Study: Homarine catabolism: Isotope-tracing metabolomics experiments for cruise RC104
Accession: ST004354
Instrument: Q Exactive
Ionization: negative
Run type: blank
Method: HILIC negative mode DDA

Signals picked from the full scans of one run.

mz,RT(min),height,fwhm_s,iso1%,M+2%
206.9517,23.28,1.7e5,501,-,-
214.0801,23.28,9.9e4,20,-,-
148.9607,23.30,4.8e5,531,16,-
61.0168,23.30,2.0e5,7,-,-
133.9839,23.30,1.9e5,534,8,-
96.9684,23.32,2.3e5,168,-,-
76.9900,23.34,4.5e5,109,-,-
94.9917,23.41,4.7e5,7,-,-
61.0008,23.41,1.5e5,23,-,-
132.0555,23.42,6.6e5,5,-,-
107.0237,23.44,8.9e5,7,-,-
159.0665,23.55,1.6e5,57,-,-
61.0167,23.56,1.8e5,8,-,-
88.0390,23.62,1.1e5,413,-,-
61.0167,23.66,1.7e5,13,-,-
61.0009,23.66,1.4e5,3,-,-
107.0238,23.68,1.3e6,25,-,-
131.0351,23.68,3.7e5,31,-,-
61.0167,23.74,1.8e5,15,-,-
65.9972,23.76,7.2e5,23,-,-
156.0404,23.78,1.1e5,22,-,-
143.0450,23.81,1.4e5,18,-,-
145.0508,23.89,5.8e5,75,-,-
131.0351,23.89,3.2e5,14,-,-
74.0234,23.96,8.2e5,24,-,-
61.1149,23.96,1.8e5,10,-,-
61.0168,23.96,1.5e5,9,-,-
65.9972,24.02,7.6e5,16,-,-
131.0351,24.02,3.0e5,7,-,-
85.0394,24.02,1.9e5,27,-,-
143.0450,24.02,1.6e5,22,-,-
156.0403,24.02,1.2e5,8,-,-
73.0156,24.04,8.2e5,20,-,-
61.0007,24.10,2.2e5,9,-,-
162.0299,24.19,1.7e5,41,-,-
122.0235,24.19,1.1e5,41,-,-
106.0159,24.19,9.8e4,23,-,-
131.0351,24.21,3.0e5,8,-,-
61.1150,24.21,1.7e5,15,-,-
61.0167,24.21,1.5e5,10,-,-
